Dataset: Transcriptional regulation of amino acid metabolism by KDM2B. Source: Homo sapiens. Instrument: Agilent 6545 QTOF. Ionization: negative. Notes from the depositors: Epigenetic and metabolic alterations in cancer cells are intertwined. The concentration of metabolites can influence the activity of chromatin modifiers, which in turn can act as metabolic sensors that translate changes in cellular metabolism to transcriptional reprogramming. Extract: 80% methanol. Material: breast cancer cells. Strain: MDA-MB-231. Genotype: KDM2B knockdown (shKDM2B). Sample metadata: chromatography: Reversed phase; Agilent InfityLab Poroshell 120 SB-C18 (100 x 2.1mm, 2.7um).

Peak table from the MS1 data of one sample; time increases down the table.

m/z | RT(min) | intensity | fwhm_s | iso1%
200.804 | 1.31 | 5.8e4 | 4 | -
167.836 | 1.31 | 4.7e4 | 6 | -
584.619 | 1.31 | 4.7e4 | 6 | -
484.672 | 1.31 | 4.6e4 | 4 | -
157.862 | 1.31 | 3.8e4 | 5 | -
213.010 | 1.32 | 3.3e5 | 3 | -
160.060 | 1.32 | 3.3e5 | 6 | -
292.827 | 1.32 | 2.2e5 | 4 | -
587.030 | 1.32 | 1.7e5 | 21 | -
234.992 | 1.32 | 1.6e5 | 4 | -
502.634 | 1.32 | 1.5e5 | 5 | -
242.984 | 1.32 | 1.3e5 | 3 | -
560.592 | 1.32 | 1.1e5 | 6 | -
528.656 | 1.32 | 9.3e4 | 7 | -
406.731 | 1.32 | 9.0e4 | 4 | -
526.659 | 1.32 | 8.8e4 | 6 | -
178.036 | 1.32 | 8.4e4 | 3 | -
564.633 | 1.32 | 8.3e4 | 5 | -
236.989 | 1.32 | 7.4e4 | 3 | -
462.693 | 1.32 | 7.1e4 | 4 | -
380.016 | 1.32 | 6.3e4 | 8 | -
648.615 | 1.32 | 5.7e4 | 4 | -
287.052 | 1.32 | 5.6e4 | 5 | -
294.948 | 1.32 | 5.6e4 | 3 | -
458.652 | 1.32 | 5.3e4 | 4 | -
429.729 | 1.32 | 5.3e4 | 5 | -
622.591 | 1.32 | 5.2e4 | 6 | -
602.895 | 1.32 | 4.2e4 | 6 | -
626.633 | 1.32 | 4.0e4 | 3 | -
444.674 | 1.33 | 2.2e5 | 5 | -
425.081 | 1.33 | 1.9e5 | 5 | -
360.971 | 1.33 | 1.8e5 | 7 | -
509.430 | 1.33 | 1.2e5 | 8 | -
470.698 | 1.33 | 1.1e5 | 4 | -
116.927 | 1.33 | 1.1e5 | 4 | -
114.055 | 1.33 | 1.0e5 | 8 | -
508.409 | 1.33 | 1.0e5 | 6 | -
863.931 | 1.33 | 1.0e5 | 6 | -
865.930 | 1.33 | 8.6e4 | 6 | -
567.366 | 1.33 | 7.7e4 | 4 | -
208.028 | 1.33 | 7.2e4 | 3 | -
203.020 | 1.33 | 7.0e4 | 4 | -
479.428 | 1.33 | 6.7e4 | 4 | -
418.929 | 1.33 | 6.4e4 | 6 | -
597.367 | 1.33 | 6.1e4 | 4 | -
224.933 | 1.33 | 6.1e4 | 3 | -
607.337 | 1.33 | 5.8e4 | 4 | -
540.894 | 1.33 | 5.8e4 | 4 | -
481.450 | 1.33 | 5.7e4 | 6 | -
520.652 | 1.33 | 5.0e4 | 4 | -
518.607 | 1.33 | 4.7e4 | 4 | -
576.565 | 1.33 | 4.5e4 | 4 | -
140.912 | 1.34 | 2.3e5 | 6 | -
805.975 | 1.34 | 1.8e5 | 10 | 25
274.105 | 1.34 | 1.4e5 | 7 | -
482.935 | 1.34 | 1.3e5 | 7 | -
500.635 | 1.34 | 1.2e5 | 6 | -
460.954 | 1.34 | 9.3e4 | 7 | -
558.594 | 1.34 | 7.7e4 | 6 | -
586.615 | 1.34 | 7.3e4 | 6 | -
447.063 | 1.34 | 6.9e4 | 4 | -
249.992 | 1.34 | 6.5e4 | 6 | -
470.982 | 1.34 | 6.3e4 | 21 | -
644.989 | 1.34 | 6.2e4 | 6 | -
460.648 | 1.34 | 6.2e4 | 6 | -
226.949 | 1.34 | 5.0e4 | 4 | -
598.365 | 1.34 | 5.0e4 | 4 | -
499.676 | 1.34 | 4.2e4 | 4 | -
205.839 | 1.36 | 2.7e5 | 6 | -
207.836 | 1.36 | 2.6e5 | 7 | -
801.932 | 1.36 | 1.9e5 | 5 | 23
132.011 | 1.36 | 1.7e5 | 3 | -
537.387 | 1.36 | 1.3e5 | 4 | -
148.006 | 1.36 | 1.1e5 | 4 | -
338.786 | 1.36 | 1.1e5 | 6 | -
510.429 | 1.36 | 1.1e5 | 8 | -
628.558 | 1.36 | 1.0e5 | 4 | -
538.387 | 1.36 | 9.2e4 | 5 | 47
566.367 | 1.36 | 9.2e4 | 4 | -
861.887 | 1.36 | 9.1e4 | 5 | -
209.833 | 1.36 | 8.8e4 | 5 | -
562.588 | 1.36 | 8.4e4 | 4 | -
407.031 | 1.36 | 8.2e4 | 4 | -
522.954 | 1.36 | 7.9e4 | 9 | -
536.366 | 1.36 | 7.8e4 | 5 | -
656.075 | 1.36 | 7.4e4 | 8 | -
717.018 | 1.36 | 6.4e4 | 3 | -
548.378 | 1.36 | 6.0e4 | 4 | -
577.358 | 1.36 | 5.9e4 | 4 | -
564.347 | 1.36 | 5.8e4 | 4 | -
677.046 | 1.36 | 5.1e4 | 3 | -
594.326 | 1.36 | 5.0e4 | 4 | -
578.356 | 1.36 | 4.9e4 | 4 | -
923.889 | 1.36 | 4.7e4 | 3 | -
715.994 | 1.36 | 4.5e4 | 3 | -
919.848 | 1.36 | 4.2e4 | 4 | -
638.065 | 1.36 | 3.9e4 | 3 | -
480.930 | 1.36 | 3.9e4 | 3 | -
278.830 | 1.37 | 2.9e5 | 6 | -
261.073 | 1.37 | 2.2e5 | 7 | -
418.113 | 1.37 | 1.9e5 | 4 | -
405.033 | 1.37 | 1.4e5 | 5 | -
424.977 | 1.37 | 1.3e5 | 20 | -
357.104 | 1.37 | 1.0e5 | 4 | -
657.036 | 1.37 | 9.7e4 | 4 | 41
696.046 | 1.37 | 9.4e4 | 5 | -
230.899 | 1.37 | 7.5e4 | 3 | -
409.076 | 1.37 | 7.3e4 | 6 | -
535.367 | 1.37 | 6.8e4 | 4 | -
477.408 | 1.37 | 6.7e4 | 3 | -
707.996 | 1.37 | 6.7e4 | 6 | -
859.892 | 1.37 | 6.2e4 | 6 | -
420.109 | 1.37 | 5.6e4 | 4 | -
595.322 | 1.37 | 5.4e4 | 3 | -
644.030 | 1.37 | 5.3e4 | 4 | -
176.036 | 1.38 | 1.0e5 | 6 | -
162.040 | 1.39 | 1.9e5 | 2 | -
162.977 | 1.39 | 1.3e5 | 5 | -
582.163 | 1.39 | 6.2e4 | 3 | -
380.004 | 1.40 | 3.1e5 | 3 | -
299.037 | 1.40 | 3.0e5 | 3 | -
580.167 | 1.40 | 2.4e5 | 3 | -
621.881 | 1.40 | 2.3e5 | 4 | -
189.020 | 1.40 | 2.3e5 | 3 | -
623.878 | 1.40 | 2.2e5 | 4 | -
233.078 | 1.40 | 1.9e5 | 5 | -
158.013 | 1.40 | 1.6e5 | 5 | -
575.951 | 1.40 | 1.5e5 | 3 | -
326.065 | 1.40 | 1.3e5 | 3 | -
933.017 | 1.40 | 1.3e5 | 3 | -
456.076 | 1.40 | 1.2e5 | 4 | 61
187.037 | 1.40 | 1.2e5 | 3 | -
458.012 | 1.40 | 1.2e5 | 4 | -
538.532 | 1.40 | 1.1e5 | 3 | -
219.031 | 1.40 | 1.1e5 | 3 | -
578.015 | 1.40 | 1.1e5 | 4 | -
247.093 | 1.40 | 1.1e5 | 5 | -
536.962 | 1.40 | 1.1e5 | 3 | -
420.023 | 1.40 | 9.9e4 | 3 | -
476.024 | 1.40 | 9.6e4 | 3 | -
487.988 | 1.40 | 9.2e4 | 3 | -
723.485 | 1.40 | 8.7e4 | 3 | -
508.963 | 1.40 | 8.7e4 | 3 | -
589.004 | 1.40 | 8.5e4 | 4 | -
679.839 | 1.40 | 7.9e4 | 3 | -
188.024 | 1.40 | 7.6e4 | 3 | -
998.962 | 1.40 | 7.2e4 | 3 | -
130.950 | 1.40 | 6.9e4 | 5 | -
643.960 | 1.40 | 6.9e4 | 5 | -
616.024 | 1.40 | 6.6e4 | 3 | -
318.094 | 1.40 | 6.6e4 | 3 | -
590.193 | 1.40 | 6.4e4 | 3 | -
601.009 | 1.40 | 6.1e4 | 6 | -
762.536 | 1.40 | 5.4e4 | 3 | -
852.008 | 1.40 | 4.0e4 | 6 | -
578.515 | 1.40 | 3.8e4 | 6 | -
207.050 | 1.41 | 3.1e5 | 18 | -
579.028 | 1.41 | 2.8e5 | 5 | -
481.977 | 1.41 | 2.7e5 | 17 | -
918.999 | 1.41 | 2.4e5 | 3 | -
477.983 | 1.41 | 2.4e5 | 3 | -
573.951 | 1.41 | 2.2e5 | 3 | -
119.034 | 1.41 | 2.1e5 | 6 | -
647.929 | 1.41 | 2.1e5 | 9 | 20
175.035 | 1.41 | 1.9e5 | 3 | -
955.002 | 1.41 | 1.8e5 | 3 | 32
243.027 | 1.41 | 1.6e5 | 4 | -
869.048 | 1.41 | 1.5e5 | 3 | -
403.999 | 1.41 | 1.5e5 | 12 | -
627.923 | 1.41 | 1.4e5 | 3 | -
386.017 | 1.41 | 1.4e5 | 3 | -
336.051 | 1.41 | 1.3e5 | 3 | -
976.982 | 1.41 | 1.2e5 | 3 | -
517.968 | 1.41 | 1.0e5 | 3 | -
734.475 | 1.41 | 7.8e4 | 3 | -
503.959 | 1.41 | 7.7e4 | 13 | -
211.001 | 1.41 | 7.3e4 | 3 | -
376.099 | 1.41 | 6.9e4 | 3 | -
596.988 | 1.41 | 6.1e4 | 4 | -
741.841 | 1.41 | 5.6e4 | 3 | -
631.909 | 1.41 | 5.3e4 | 4 | -
482.102 | 1.41 | 3.9e4 | 3 | -
891.030 | 1.43 | 1.5e5 | 3 | -
102.018 | 1.43 | 1.2e5 | 5 | -
913.010 | 1.43 | 6.9e4 | 3 | -
538.962 | 1.43 | 6.8e4 | 7 | -
510.004 | 1.43 | 6.4e4 | 6 | -
639.031 | 1.43 | 4.5e4 | 4 | -
265.037 | 1.43 | 4.4e4 | 3 | -
123.007 | 1.43 | 3.9e4 | 17 | -
521.959 | 1.44 | 2.5e5 | 6 | -
561.977 | 1.44 | 2.2e5 | 5 | 15
230.991 | 1.44 | 1.6e5 | 3 | -
661.993 | 1.44 | 1.6e5 | 3 | -
598.023 | 1.44 | 1.4e5 | 3 | -
308.887 | 1.44 | 1.3e5 | 4 | -
267.036 | 1.44 | 1.3e5 | 3 | -
669.912 | 1.44 | 1.2e5 | 10 | -
216.019 | 1.44 | 1.2e5 | 3 | -
595.958 | 1.44 | 1.1e5 | 13 | -
274.025 | 1.44 | 1.1e5 | 3 | -
497.103 | 1.44 | 8.1e4 | 4 | -
772.041 | 1.44 | 7.8e4 | 3 | -
800.029 | 1.44 | 7.1e4 | 3 | -
620.002 | 1.44 | 6.7e4 | 3 | -
764.051 | 1.44 | 6.7e4 | 5 | -
701.989 | 1.44 | 6.1e4 | 11 | -
830.027 | 1.44 | 6.0e4 | 4 | -
767.887 | 1.44 | 5.6e4 | 5 | -
495.985 | 1.44 | 5.2e4 | 4 | -
762.077 | 1.44 | 5.1e4 | 3 | -
366.846 | 1.44 | 5.1e4 | 3 | -
492.461 | 1.44 | 4.2e4 | 4 | 66
784.061 | 1.44 | 4.0e4 | 3 | -
873.989 | 1.44 | 3.9e4 | 5 | -
250.928 | 1.45 | 3.0e5 | 4 | -
201.001 | 1.45 | 2.8e5 | 4 | -
457.049 | 1.45 | 2.5e5 | 3 | -
421.007 | 1.45 | 2.4e5 | 4 | -
382.984 | 1.45 | 2.2e5 | 4 | -
310.932 | 1.45 | 2.0e5 | 4 | -
479.033 | 1.45 | 2.0e5 | 3 | -
235.026 | 1.45 | 1.8e5 | 3 | -
346.977 | 1.45 | 1.7e5 | 3 | -
539.994 | 1.45 | 1.0e5 | 6 | -
368.890 | 1.45 | 7.8e4 | 3 | -
529.976 | 1.45 | 7.7e4 | 9 | -
196.028 | 1.45 | 6.7e4 | 3 | -
370.888 | 1.45 | 6.1e4 | 3 | -
359.005 | 1.45 | 5.8e4 | 4 | -
312.929 | 1.45 | 5.6e4 | 3 | -
344.015 | 1.45 | 5.6e4 | 4 | -
705.956 | 1.45 | 5.1e4 | 3 | -
372.932 | 1.45 | 5.0e4 | 3 | -
556.861 | 1.45 | 4.0e4 | 4 | -
637.874 | 1.45 | 3.8e4 | 5 | -
391.016 | 1.46 | 2.1e5 | 4 | -
438.947 | 1.46 | 1.7e5 | 5 | -
144.029 | 1.46 | 1.4e5 | 4 | -
665.871 | 1.46 | 1.3e5 | 10 | -
440.942 | 1.46 | 1.2e5 | 4 | -
302.049 | 1.46 | 9.3e4 | 4 | -
346.021 | 1.46 | 8.1e4 | 3 | -
496.904 | 1.46 | 8.0e4 | 4 | -
498.902 | 1.46 | 7.4e4 | 4 | -
543.943 | 1.46 | 7.4e4 | 10 | -
485.101 | 1.46 | 6.9e4 | 6 | -
727.869 | 1.46 | 6.2e4 | 9 | -
234.030 | 1.46 | 6.1e4 | 3 | -
244.923 | 1.46 | 5.9e4 | 5 | -
558.903 | 1.46 | 5.7e4 | 5 | -
126.018 | 1.46 | 5.3e4 | 6 | -
305.935 | 1.46 | 4.5e4 | 6 | -
567.052 | 1.46 | 4.0e4 | 5 | -
465.982 | 1.46 | 3.9e4 | 8 | -
613.929 | 1.46 | 3.8e4 | 4 | -
785.829 | 1.46 | 3.6e4 | 5 | -
601.902 | 1.46 | 3.5e4 | 11 | -
607.911 | 1.47 | 3.1e5 | 10 | 12
587.927 | 1.47 | 1.3e5 | 12 | -
579.916 | 1.47 | 9.9e4 | 6 | -
327.918 | 1.47 | 6.4e4 | 5 | -
258.005 | 1.47 | 6.4e4 | 6 | -
723.829 | 1.47 | 6.1e4 | 5 | -
385.876 | 1.47 | 3.8e4 | 4 | -
307.932 | 1.47 | 3.7e4 | 4 | -
193.815 | 1.47 | 3.7e4 | 8 | -
331.959 | 1.47 | 3.6e4 | 4 | -
206.001 | 1.48 | 2.4e5 | 4 | -
192.033 | 1.48 | 1.9e5 | 4 | -
261.963 | 1.48 | 1.9e5 | 4 | -
269.959 | 1.48 | 1.9e5 | 4 | -
266.005 | 1.48 | 1.6e5 | 4 | -
263.960 | 1.48 | 1.6e5 | 4 | -
388.759 | 1.48 | 1.3e5 | 4 | -
249.973 | 1.48 | 1.3e5 | 6 | -
214.032 | 1.48 | 1.2e5 | 4 | -
207.836 | 1.48 | 1.2e5 | 8 | -
390.757 | 1.48 | 1.0e5 | 6 | -
182.021 | 1.48 | 9.7e4 | 4 | -
244.022 | 1.48 | 9.7e4 | 4 | -
205.839 | 1.48 | 9.5e4 | 10 | -
384.718 | 1.48 | 8.8e4 | 6 | -
319.921 | 1.48 | 8.7e4 | 4 | -
594.878 | 1.48 | 8.6e4 | 13 | -
309.977 | 1.48 | 8.1e4 | 5 | -
104.034 | 1.48 | 7.9e4 | 13 | -
321.918 | 1.48 | 7.5e4 | 4 | -
271.956 | 1.48 | 6.9e4 | 4 | -
230.047 | 1.48 | 5.9e4 | 3 | -
379.877 | 1.48 | 5.4e4 | 3 | -
442.678 | 1.48 | 5.3e4 | 4 | -
329.914 | 1.48 | 4.9e4 | 4 | -
448.715 | 1.48 | 4.3e4 | 5 | -
122.023 | 1.48 | 4.3e4 | 10 | -
169.998 | 1.48 | 4.0e4 | 5 | -
318.876 | 1.48 | 3.8e4 | 9 | -
387.873 | 1.48 | 3.7e4 | 4 | -
116.034 | 1.50 | 3.2e5 | 4 | -
216.928 | 1.50 | 2.9e5 | 8 | -
330.802 | 1.50 | 2.5e5 | 5 | -
274.887 | 1.50 | 2.0e5 | 8 | -
326.759 | 1.50 | 1.9e5 | 6 | -
198.917 | 1.50 | 1.8e5 | 10 | -
98.023 | 1.50 | 1.6e5 | 8 | -
324.762 | 1.50 | 1.1e5 | 6 | -
98.948 | 1.50 | 1.0e5 | 6 | -
244.897 | 1.50 | 9.0e4 | 10 | -
386.762 | 1.50 | 8.1e4 | 5 | -
667.868 | 1.50 | 8.0e4 | 11 | -
262.987 | 1.50 | 7.4e4 | 4 | -
292.827 | 1.50 | 7.3e4 | 7 | -
338.786 | 1.50 | 6.3e4 | 6 | -
211.999 | 1.50 | 6.0e4 | 4 | -
344.820 | 1.50 | 5.2e4 | 7 | -
617.940 | 1.50 | 5.1e4 | 9 | -
390.115 | 1.50 | 4.6e4 | 6 | -
745.969 | 1.50 | 4.3e4 | 5 | -
312.885 | 1.50 | 4.2e4 | 6 | -
540.894 | 1.50 | 4.1e4 | 6 | -
725.825 | 1.50 | 4.0e4 | 6 | -
394.747 | 1.50 | 3.9e4 | 4 | -
340.830 | 1.50 | 3.8e4 | 9 | -
506.674 | 1.50 | 3.8e4 | 5 | -
226.816 | 1.50 | 3.7e4 | 6 | -
205.028 | 1.51 | 3.1e5 | 4 | -
228.902 | 1.51 | 2.1e5 | 10 | -
220.870 | 1.51 | 2.0e5 | 8 | -
328.803 | 1.51 | 2.0e5 | 5 | -
155.045 | 1.51 | 1.6e5 | 3 | -
276.832 | 1.51 | 1.5e5 | 8 | -
286.861 | 1.51 | 1.4e5 | 10 | -
256.876 | 1.51 | 1.3e5 | 10 | -
506.156 | 1.51 | 1.3e5 | 4 | 23
232.944 | 1.51 | 1.1e5 | 11 | -
374.906 | 1.51 | 7.1e4 | 8 | -
346.817 | 1.51 | 6.6e4 | 6 | -
294.824 | 1.51 | 6.1e4 | 6 | -
410.742 | 1.51 | 6.1e4 | 6 | -
308.916 | 1.51 | 5.0e4 | 6 | -
290.903 | 1.51 | 4.9e4 | 8 | -
254.926 | 1.51 | 4.4e4 | 8 | -
502.634 | 1.51 | 4.0e4 | 5 | -
302.856 | 1.51 | 3.9e4 | 7 | -
395.145 | 1.51 | 3.8e4 | 3 | -
528.138 | 1.51 | 3.8e4 | 4 | -
504.677 | 1.51 | 3.6e4 | 5 | -
432.865 | 1.51 | 3.6e4 | 7 | -
231.098 | 1.52 | 2.7e5 | 4 | -
134.942 | 1.52 | 2.7e5 | 7 | -
238.931 | 1.52 | 2.6e5 | 9 | -
164.835 | 1.52 | 1.8e5 | 8 | -
217.029 | 1.52 | 1.6e5 | 6 | -
288.859 | 1.52 | 1.5e5 | 8 | -
230.899 | 1.52 | 1.4e5 | 8 | -
296.889 | 1.52 | 1.3e5 | 10 | -
235.039 | 1.52 | 1.2e5 | 4 | -
119.945 | 1.52 | 1.1e5 | 10 | -
199.037 | 1.52 | 1.1e5 | 4 | -
298.887 | 1.52 | 1.0e5 | 9 | -
296.043 | 1.52 | 7.7e4 | 4 | -
364.878 | 1.52 | 6.3e4 | 7 | -
238.085 | 1.52 | 5.8e4 | 3 | -
298.040 | 1.52 | 5.6e4 | 3 | -
174.029 | 1.52 | 5.5e4 | 3 | -
289.058 | 1.52 | 5.3e4 | 4 | -
354.849 | 1.52 | 5.0e4 | 6 | -
274.062 | 1.52 | 4.9e4 | 4 | -
356.846 | 1.52 | 4.6e4 | 8 | -
168.835 | 1.52 | 4.6e4 | 4 | -
252.017 | 1.52 | 4.1e4 | 4 | -
366.874 | 1.52 | 4.1e4 | 6 | -
350.786 | 1.52 | 3.8e4 | 6 | -
242.078 | 1.52 | 3.5e4 | 5 | -
224.954 | 1.53 | 3.3e5 | 4 | -
166.995 | 1.53 | 2.0e5 | 5 | -
320.092 | 1.53 | 1.7e5 | 5 | -
264.973 | 1.53 | 1.4e5 | 5 | -
497.103 | 1.53 | 1.3e5 | 5 | 18
194.058 | 1.53 | 1.3e5 | 4 | -
306.919 | 1.53 | 1.3e5 | 8 | -
282.914 | 1.53 | 1.1e5 | 5 | -
236.865 | 1.53 | 1.1e5 | 8 | -
316.947 | 1.53 | 8.1e4 | 9 | -
284.910 | 1.53 | 7.8e4 | 4 | -
213.001 | 1.53 | 7.1e4 | 4 | -
100.007 | 1.53 | 5.4e4 | 8 | -
314.835 | 1.53 | 5.2e4 | 8 | -
504.943 | 1.53 | 4.9e4 | 12 | -
184.058 | 1.53 | 4.3e4 | 3 | -
309.040 | 1.53 | 4.3e4 | 4 | -
384.935 | 1.53 | 4.2e4 | 7 | -
252.905 | 1.53 | 4.2e4 | 5 | -
675.980 | 1.53 | 3.9e4 | 4 | -
292.942 | 1.53 | 3.8e4 | 4 | -
519.083 | 1.54 | 5.0e4 | 5 | -
281.054 | 1.54 | 3.6e4 | 7 | -
243.062 | 1.55 | 1.5e5 | 4 | -
299.037 | 1.55 | 1.4e5 | 5 | -
173.006 | 1.55 | 1.3e5 | 5 | -
